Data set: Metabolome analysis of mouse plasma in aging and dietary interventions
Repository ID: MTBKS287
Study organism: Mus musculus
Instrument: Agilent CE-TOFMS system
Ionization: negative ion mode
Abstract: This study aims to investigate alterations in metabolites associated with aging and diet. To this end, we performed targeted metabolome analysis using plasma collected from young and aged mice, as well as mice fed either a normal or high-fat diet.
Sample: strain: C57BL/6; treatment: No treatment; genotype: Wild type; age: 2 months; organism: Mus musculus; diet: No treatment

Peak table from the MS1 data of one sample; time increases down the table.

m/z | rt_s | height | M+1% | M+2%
121.509 | 809 | 1.7e3 | - | -
120.970 | 809 | 2.3e3 | - | -
121.598 | 809 | 1.6e3 | - | -
60.165 | 810 | 7.3e3 | - | -
118.393 | 810 | 1.9e3 | - | -
119.910 | 811 | 7.3e3 | - | -
60.672 | 811 | 3.2e3 | - | -
94.991 | 811 | 2.0e3 | - | -
121.900 | 811 | 1.5e3 | - | -
120.868 | 811 | 2.5e3 | - | -
124.035 | 811 | 2.2e3 | - | -
152.063 | 811 | 1.9e3 | - | -
61.089 | 812 | 3.1e3 | - | -
61.135 | 813 | 2.6e3 | - | -
92.559 | 813 | 1.9e3 | - | -
61.677 | 813 | 1.6e3 | - | -
60.518 | 813 | 3.8e3 | - | -
58.642 | 813 | 3.7e3 | - | -
118.071 | 813 | 1.9e3 | - | -
152.059 | 813 | 1.5e3 | - | -
60.184 | 814 | 6.6e3 | - | -
118.375 | 814 | 1.8e3 | - | -
120.280 | 815 | 5.1e3 | - | -
58.507 | 815 | 2.4e3 | - | -
61.180 | 815 | 2.3e3 | - | -
61.285 | 815 | 2.2e3 | - | -
61.746 | 815 | 1.5e3 | - | -
101.026 | 816 | 3.7e3 | - | -
89.628 | 818 | 1.5e3 | - | -
60.599 | 819 | 3.6e3 | - | -
710.049 | 819 | 5.8e3 | 21 | -
77.023 | 819 | 1.7e3 | - | -
121.630 | 819 | 1.6e3 | - | -
89.232 | 820 | 4.2e3 | - | -
120.459 | 820 | 4.0e3 | - | -
89.166 | 821 | 8.5e3 | - | -
59.918 | 821 | 8.2e3 | - | -
186.045 | 821 | 3.5e3 | - | -
61.454 | 821 | 1.7e3 | - | -
118.539 | 821 | 1.7e3 | - | -
121.790 | 821 | 1.3e3 | - | -
59.931 | 821 | 7.3e3 | - | -
118.894 | 821 | 1.5e3 | - | -
58.487 | 822 | 1.9e3 | - | -
135.032 | 823 | 3.2e3 | - | -
61.226 | 823 | 2.1e3 | - | -
118.235 | 823 | 1.8e3 | - | -
58.585 | 824 | 3.3e3 | - | -
61.372 | 824 | 1.8e3 | - | -
120.510 | 825 | 3.8e3 | - | -
120.766 | 825 | 2.6e3 | - | -
121.739 | 825 | 1.5e3 | - | -
60.699 | 825 | 3.1e3 | - | -
92.503 | 825 | 2.2e3 | - | -
61.299 | 825 | 2.1e3 | - | -
60.364 | 826 | 4.8e3 | - | -
194.988 | 826 | 2.0e3 | - | -
60.183 | 827 | 7.1e3 | - | -
61.208 | 827 | 2.3e3 | - | -
61.604 | 827 | 1.5e3 | - | -
92.223 | 829 | 4.5e3 | - | -
120.408 | 829 | 4.2e3 | - | -
60.672 | 829 | 3.1e3 | - | -
119.859 | 829 | 7.7e3 | - | -
92.291 | 829 | 3.5e3 | - | -
121.803 | 830 | 1.4e3 | - | -
119.898 | 831 | 7.1e3 | - | -
60.708 | 831 | 3.0e3 | - | -
60.930 | 831 | 2.3e3 | - | -
121.342 | 831 | 1.9e3 | - | -
60.147 | 831 | 7.4e3 | - | -
92.313 | 831 | 3.7e3 | - | -
118.805 | 832 | 1.6e3 | - | -
118.964 | 833 | 1.7e3 | - | -
106.021 | 833 | 1.8e3 | - | -
118.494 | 834 | 1.9e3 | - | -
118.210 | 835 | 2.0e3 | - | -
120.906 | 835 | 2.5e3 | - | -
91.033 | 835 | 2.5e3 | - | -
65.999 | 835 | 1.5e3 | - | -
61.463 | 836 | 1.8e3 | - | -
58.945 | 837 | 4.8e3 | - | -
92.224 | 837 | 4.4e3 | - | -
120.421 | 837 | 4.2e3 | - | -
58.976 | 837 | 4.0e3 | - | -
106.024 | 837 | 1.8e3 | - | -
96.974 | 837 | 1.5e3 | - | -
58.576 | 837 | 3.3e3 | - | -
121.342 | 837 | 2.0e3 | - | -
118.527 | 837 | 1.8e3 | - | -
77.996 | 838 | 4.1e3 | - | -
58.713 | 838 | 4.0e3 | - | -
121.765 | 838 | 1.4e3 | - | -
118.375 | 839 | 1.9e3 | - | -
123.992 | 839 | 1.8e3 | - | -
118.002 | 839 | 1.7e3 | - | -
60.184 | 839 | 6.4e3 | - | -
121.444 | 839 | 1.8e3 | - | -
58.815 | 840 | 4.3e3 | - | -
58.749 | 840 | 4.2e3 | - | -
